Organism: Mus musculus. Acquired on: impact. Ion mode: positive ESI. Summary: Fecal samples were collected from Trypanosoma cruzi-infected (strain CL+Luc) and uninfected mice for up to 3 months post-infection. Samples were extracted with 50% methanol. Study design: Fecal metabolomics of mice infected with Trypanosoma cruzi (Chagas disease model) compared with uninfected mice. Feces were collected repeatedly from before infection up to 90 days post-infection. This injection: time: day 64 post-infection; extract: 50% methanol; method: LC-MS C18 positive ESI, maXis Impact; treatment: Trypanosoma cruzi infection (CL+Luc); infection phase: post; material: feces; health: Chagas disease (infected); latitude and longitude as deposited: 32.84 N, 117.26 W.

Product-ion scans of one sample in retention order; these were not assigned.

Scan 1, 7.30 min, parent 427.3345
#Peak m/z	height
123.0834	0.05
123.1197	0.04
135.1202	0.04
151.0790	1.00
152.0823	0.11
165.0957	0.06
177.0946	0.06
191.1094	0.23
205.1267	0.12
339.2237	0.05
357.2356	0.04

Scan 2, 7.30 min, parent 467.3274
#Peak m/z	height
149.0974	0.07
193.1181	0.04
194.1311	0.09
317.2466	1.00
318.2486	0.19
465.3029	0.20

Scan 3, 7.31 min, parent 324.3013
#Peak m/z	height
62.0659	0.19
67.0595	0.28
69.0749	0.08
79.0590	0.22
81.0744	0.74
83.0904	0.13
91.0585	0.17
93.0743	0.25
95.0897	1.00
96.0919	0.06
97.0690	0.05
97.1055	0.06
98.0643	0.07
105.0485	0.05
105.0741	0.17
107.0891	0.19
109.1050	0.56
111.0835	0.04
119.0892	0.15
121.1049	0.19
123.1205	0.16
133.1049	0.21
135.1204	0.11
137.1010	0.04
137.1361	0.10
147.1207	0.19
149.1351	0.08
151.1520	0.05
161.1362	0.13
163.1521	0.08
175.1511	0.06
186.2249	0.16
245.2300	0.07
263.2401	0.11
306.2821	0.76
307.2677	0.25

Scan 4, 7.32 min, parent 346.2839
#Peak m/z	height
81.0765	0.45
107.0872	0.29
151.0750	0.32
179.1480	1.00

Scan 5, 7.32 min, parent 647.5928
#Peak m/z	height
245.2305	0.05
263.2368	0.04
306.2822	0.07
307.2664	0.09
324.2919	1.00
325.2949	0.22
346.2728	0.47
347.2777	0.09

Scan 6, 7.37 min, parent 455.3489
#Peak m/z	height
109.1032	0.32
115.0410	1.00
121.1030	0.34
123.1196	0.30
133.1042	0.31
135.1201	0.37
147.1198	0.39
165.0929	0.40
189.1669	0.30
203.1479	0.26
205.1248	0.36
439.3642	0.27
453.3005	0.34

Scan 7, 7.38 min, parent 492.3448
#Peak m/z	height
103.0808	0.20
109.1091	0.15
117.0928	0.17
131.0742	1.00
155.0122	0.14
157.1285	0.21
327.1857	0.15
385.2246	0.22
403.2360	0.19
449.3093	0.19

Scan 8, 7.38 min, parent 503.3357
#Peak m/z	height
109.1047	0.07
122.0296	0.07
131.0779	0.11
175.1361	0.07
194.1113	0.09
201.1028	0.09
259.1387	0.07
467.3115	1.00
467.8134	0.49
468.3146	0.22
500.3831	0.17
501.3455	0.17
501.3809	0.13

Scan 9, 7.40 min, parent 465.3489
#Peak m/z	height
149.0998	0.83
151.0799	0.27
165.0963	0.31
189.1335	0.26
213.1706	0.16
294.3186	1.00
312.3298	0.25
313.2143	0.20
381.2805	0.17
427.3601	0.28
463.2960	0.29

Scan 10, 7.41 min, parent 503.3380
#Peak m/z	height
87.0503	0.10
103.0793	0.08
175.1381	0.19
230.1209	0.10
467.3145	1.00
467.8132	0.55
468.3141	0.14
500.3788	0.31
501.3573	0.98

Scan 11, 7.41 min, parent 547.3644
#Peak m/z	height
109.1048	0.18
117.0952	0.24
184.0761	1.00
236.0762	0.18
375.2025	0.21
433.2393	0.17
487.2728	0.14
518.8491	0.18
545.3524	0.15

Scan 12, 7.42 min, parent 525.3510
#Peak m/z	height
104.1107	0.17
108.0912	0.06
125.0028	0.05
175.1396	0.04
184.0767	1.00
185.0790	0.05
341.3073	0.14
489.3207	0.04
496.3309	0.17
496.8491	0.05
505.3030	0.05

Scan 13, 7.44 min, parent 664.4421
#Peak m/z	height
103.0810	0.52
117.0969	0.18
131.0750	1.00
175.1340	0.16
383.2244	0.13
542.2584	0.14
628.4111	0.87
628.9136	0.98
629.4086	0.26
629.9135	0.19
661.4652	0.25

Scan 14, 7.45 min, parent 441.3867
#Peak m/z	height
93.0741	0.32
95.0900	0.70
105.0733	0.25
107.0893	0.52
109.1051	0.61
111.0840	0.32
119.0890	0.34
121.1049	0.62
123.1217	0.40
133.1042	0.71
135.1194	0.86
137.1373	0.24
139.1156	0.33
145.1037	0.28
147.1194	0.62
149.1355	0.69
151.0784	0.41
159.1206	0.43
161.1351	0.68
163.1511	0.87
173.1359	0.29
175.1513	0.68
177.1666	0.55
187.1496	0.25
189.1652	0.54
191.1823	0.35
201.1665	0.41
203.1831	1.00
215.1828	0.71
217.1958	0.24
219.1765	0.30
221.1908	0.41
229.1976	0.59
233.1919	0.25
257.2296	0.31
423.3643	0.63

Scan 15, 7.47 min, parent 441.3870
#Peak m/z	height
95.0895	0.77
105.0740	0.21
107.0882	0.40
109.1050	0.52
111.0830	0.19
119.0883	0.40
121.1056	0.65
123.1205	0.40
133.1054	0.56
135.1209	0.79
137.1369	0.23
139.1141	0.22
145.1050	0.29
147.1214	0.61
149.1363	0.58
151.0804	0.26
159.1193	0.35
161.1353	0.68
163.1518	1.00
173.1359	0.40
175.1516	0.72
177.1663	0.32
187.1500	0.20
189.1673	0.50
191.1827	0.19
201.1663	0.46
203.1824	0.84
215.1817	0.56
217.1970	0.33
219.1772	0.25
221.1937	0.22
229.1966	0.73
233.1926	0.24
247.2079	0.27
257.2285	0.21
423.3643	0.45

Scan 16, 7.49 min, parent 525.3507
#Peak m/z	height
104.1102	0.29
125.0039	0.12
155.0145	0.10
179.0777	0.11
184.0755	1.00
341.3044	0.17
342.3088	0.08
506.3602	0.09
522.3148	0.14
523.3120	0.14

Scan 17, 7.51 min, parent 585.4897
#Peak m/z	height
95.0887	0.09
103.0797	0.07
109.1045	0.16
119.0888	0.05
121.1043	0.09
123.1196	0.07
131.0746	0.15
135.1223	0.08
137.1356	0.09
147.1211	0.07
149.1339	0.05
155.1105	0.06
161.1355	0.05
165.0942	0.06
165.1306	0.06
175.1454	0.06
177.1301	0.06
187.1503	0.08
217.1978	0.12
223.1719	0.05
235.2089	0.11
243.2133	0.12
253.2181	0.11
261.2252	0.30
262.2260	0.06
279.2341	1.00
280.2359	0.29
297.2460	0.27
298.2507	0.05
547.3430	0.12
547.8450	0.06
548.3474	0.06
567.4652	0.09
568.4720	0.05
583.3577	0.37
583.8611	0.28

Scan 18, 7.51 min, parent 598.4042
#Peak m/z	height
81.0755	0.10
117.0934	0.50
123.0471	0.21
126.0283	0.16
131.0735	0.48
175.1366	0.33
279.2368	0.18
297.2425	0.10
319.2470	0.14
337.2573	0.18
403.3566	0.27
404.3658	0.12
462.2705	0.73
463.2782	0.17
562.3714	1.00
562.8715	0.55
563.3746	0.27

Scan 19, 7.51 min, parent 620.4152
#Peak m/z	height
87.0480	0.07
117.0948	0.12
125.9938	0.10
131.0739	0.29
137.1095	0.07
148.0074	0.14
157.1251	0.07
165.0976	0.08
175.1381	0.16
289.9417	0.08
321.2403	0.07
331.9549	0.07
351.9627	0.12
371.2135	0.07
391.9725	0.08
393.9749	0.17
413.9788	0.13
415.9733	0.09
455.9865	0.13
457.9840	0.08
475.9935	0.22
477.9876	0.28
478.9969	0.08
484.2505	0.10
502.2527	0.16
540.0083	1.00
541.0069	0.07
558.0158	0.39
584.3853	0.24
584.8857	0.22
585.3873	0.12
585.8938	0.09

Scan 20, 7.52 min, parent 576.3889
#Peak m/z	height
103.0785	0.14
117.0953	0.38
118.0951	0.10
131.0741	0.38
133.0816	0.10
175.1341	0.24
540.3591	1.00
540.8600	0.50
541.3634	0.36
573.3734	0.17

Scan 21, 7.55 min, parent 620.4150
#Peak m/z	height
87.0492	0.08
108.0885	0.13
117.0946	0.52
121.1040	0.08
131.0741	0.07
137.0615	0.07
157.1090	0.11
165.0949	0.09
175.1358	0.24
233.1773	0.07
313.1919	0.07
331.9531	0.19
347.1621	0.07
351.9572	0.13
373.9659	0.08
393.9678	0.17
395.2607	0.08
405.2091	0.12
413.9782	0.26
415.9781	0.12
455.9887	0.20
463.2524	0.11
475.9934	0.20
477.9891	0.28
484.2511	0.07
502.2584	0.09
520.2700	0.09
521.2917	0.07
539.9363	0.09
540.0065	1.00
541.0081	0.13
558.0156	0.44
584.3885	0.10
591.3965	0.18
591.9008	0.15
617.4341	0.07

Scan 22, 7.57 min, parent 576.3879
#Peak m/z	height
79.0690	0.27
87.0493	0.77
99.0838	0.42
103.0406	0.28
108.0893	0.67
115.0796	0.19
117.0942	1.00
157.1239	0.16
175.1367	0.59
233.1791	0.32
317.1557	0.20
331.2176	0.17
375.1981	0.19
433.2480	0.19
491.2920	0.23
540.3573	0.33
540.8516	0.18
547.3588	0.47
547.8540	0.20
549.3271	0.16
573.3420	0.16
573.3815	0.14

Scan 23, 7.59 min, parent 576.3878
#Peak m/z	height
87.0487	0.57
99.0854	0.31
103.0420	0.66
108.0907	0.38
115.0781	0.28
117.0941	1.00
137.1109	0.23
157.1258	0.34
165.1307	0.19
175.1374	0.80
233.1785	0.32
276.0676	0.73
375.2021	0.29
433.2440	0.49
491.2826	0.32
540.3730	0.32
540.8597	0.33
547.3647	0.55
547.8647	0.32
549.3236	0.46

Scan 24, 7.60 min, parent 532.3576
#Peak m/z	height
117.0950	0.06
131.0740	0.14
201.1040	0.04
496.3324	1.00
496.8324	0.60
497.3393	0.25
497.8298	0.06
529.3689	0.05

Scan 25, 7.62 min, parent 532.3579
#Peak m/z	height
117.0952	0.07
123.1215	0.07
131.0752	0.10
496.3315	1.00
496.8322	0.54
497.3335	0.20

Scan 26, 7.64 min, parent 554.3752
#Peak m/z	height
87.0472	0.85
99.0844	0.41
115.0810	0.37
117.0945	1.00
131.0734	0.36
145.0887	0.42
157.1256	0.55
175.1389	0.48
389.2286	0.41
518.3372	0.43
525.3514	0.80
525.8478	0.50
551.3665	0.35

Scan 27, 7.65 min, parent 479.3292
#Peak m/z	height
95.0916	0.22
121.1044	0.20
149.1356	0.17
165.0946	0.39
173.1368	0.21
187.0395	0.49
188.0445	0.16
191.1082	0.16
297.0818	0.15
315.2327	0.19
327.1917	0.41
395.2576	1.00
396.2618	0.29
464.2875	0.15

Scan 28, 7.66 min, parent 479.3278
#Peak m/z	height
165.0952	0.26
177.0921	0.17
187.0377	0.18
327.1938	1.00
395.2570	0.60
396.2598	0.23
461.2990	0.18

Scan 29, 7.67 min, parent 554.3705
#Peak m/z	height
117.0558	0.27
117.0947	0.35
131.0780	0.21
133.0906	0.35
175.1342	0.39
177.1141	0.29
371.2346	0.30
389.2171	0.32
447.2939	0.21
448.2543	0.21
505.3171	0.33
525.3559	1.00
525.8561	0.39

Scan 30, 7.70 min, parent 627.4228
#Peak m/z	height
117.0956	0.20
131.0731	1.00
157.1080	0.13
175.1370	0.24
201.0982	0.12
591.3939	0.94
591.8955	0.70
592.3988	0.31
624.0343	0.36
624.3752	0.13
625.4089	0.12

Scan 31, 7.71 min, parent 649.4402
#Peak m/z	height
103.0419	0.25
117.0934	0.86
131.0735	0.76
175.1351	0.49
279.2325	0.29
613.4095	1.00
613.9119	0.65
614.4165	0.32
647.4411	0.37

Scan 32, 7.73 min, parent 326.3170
#Peak m/z	height
62.0672	0.07
69.0750	0.08
79.0584	0.09
81.0757	0.15
83.0883	0.21
93.0737	0.10
95.0897	0.26
97.1051	0.08
107.0890	0.14
109.1057	0.15
121.1041	0.26
135.1195	0.24
149.1363	0.10
163.1519	0.06
247.2447	0.07
308.2972	1.00
309.2813	0.53
310.2801	0.05

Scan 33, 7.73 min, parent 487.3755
#Peak m/z	height
95.0916	0.62
120.0842	0.73
187.0379	0.66
321.2791	1.00
485.3529	0.89

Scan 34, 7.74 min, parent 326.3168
#Peak m/z	height
62.0654	0.11
67.0590	0.05
69.0749	0.21
79.0592	0.14
81.0753	0.24
83.0899	0.28
93.0753	0.17
95.0895	0.40
97.0701	0.08
97.1043	0.17
98.0634	0.07
107.0901	0.15
109.1048	0.14
111.0827	0.05
111.1207	0.06
121.1038	0.32
123.1198	0.07
135.1202	0.37
136.1229	0.04
137.1362	0.06
149.1358	0.17
247.2448	0.10
265.2576	0.08
308.2964	1.00
309.2826	0.66
310.2875	0.08

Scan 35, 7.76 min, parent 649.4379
#Peak m/z	height
87.0474	0.20
99.0841	0.31
103.0426	0.21
108.0871	0.33
117.0949	0.79
131.0712	0.19
157.1052	0.18
157.1283	0.14
175.1360	0.48
176.1400	0.17
186.1228	0.14
233.1754	0.25
291.2224	0.14
308.2965	0.13
309.2809	0.27
313.1956	0.17
326.3054	1.00
327.3103	0.16
347.1689	0.32
348.2904	0.34
405.2080	0.18
447.2931	0.24
463.2404	0.15
521.2975	0.25
579.3310	0.19
591.3773	0.15
591.7225	0.19
620.4060	0.38
620.9105	0.20
647.4429	0.36

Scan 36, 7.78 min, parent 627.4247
#Peak m/z	height
87.0473	0.60
99.0838	0.32
103.0431	0.37
108.0891	0.47
115.0777	0.23
117.0960	1.00
137.1086	0.29
157.1232	0.35
175.1375	0.63
186.1239	0.18
233.1757	0.18
255.1608	0.21
291.2177	0.15
317.1751	0.17
348.2895	0.48
361.1793	0.27
389.2544	0.31
390.2653	0.19
419.2292	0.37
447.2974	0.16
487.3245	0.16
535.3071	0.27
591.3943	0.26
593.3439	0.35
598.4061	0.75
598.9048	0.38
599.4097	0.23
624.0349	0.53
625.0414	0.19

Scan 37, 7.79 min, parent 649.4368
#Peak m/z	height
81.0344	0.21
87.0485	0.59
99.0814	0.22
103.0435	0.45
117.0957	0.55
131.0743	0.22
157.1233	0.20
165.0908	0.24
175.1365	1.00
233.1817	0.21
389.2464	0.22
471.3829	0.39
620.4077	0.59
620.9166	0.41
637.3682	0.22
647.4056	0.37

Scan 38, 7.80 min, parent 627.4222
#Peak m/z	height
87.0487	0.43
99.0847	0.32
103.0431	0.39
108.0887	0.29
115.0781	0.27
117.0940	1.00
131.0797	0.15
137.1120	0.25
147.0687	0.31
157.1251	0.15
175.1365	0.68
233.1776	0.20
291.2266	0.13
303.1495	0.18
313.2031	0.24
361.1873	0.24
389.2599	0.26
419.2168	0.32
447.2880	0.15
477.2792	0.26
535.3068	0.48
591.3915	0.19
593.3494	0.41
598.4006	0.66
598.9016	0.57
599.4106	0.17
624.0382	0.21

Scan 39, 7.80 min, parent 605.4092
#Peak m/z	height
87.0494	0.11
99.0858	0.05
103.0418	0.14
108.0900	0.13
117.0954	0.16
119.0869	0.04
137.1083	0.05
147.1181	0.04
157.1261	0.10
161.0856	0.04
165.0945	1.00
166.0995	0.09
175.1353	0.23
233.1814	0.05
317.1544	0.04
375.1939	0.07
389.2497	0.05
431.3926	0.08
433.2401	0.12
491.2851	0.05
569.8799	0.04
576.3881	0.10
576.8936	0.05

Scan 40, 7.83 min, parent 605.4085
#Peak m/z	height
87.0484	0.10
99.0860	0.12
103.0450	0.12
108.0899	0.14
117.0933	0.10
157.1251	0.25
165.0935	1.00
175.1357	0.19
177.1201	0.08
184.0757	0.09
313.1959	0.09
389.2527	0.09
431.3863	0.10
433.2408	0.20
491.2859	0.16
549.3221	0.22
569.8670	0.09
576.3848	0.19
576.8956	0.16
602.3825	0.10
603.3825	0.08
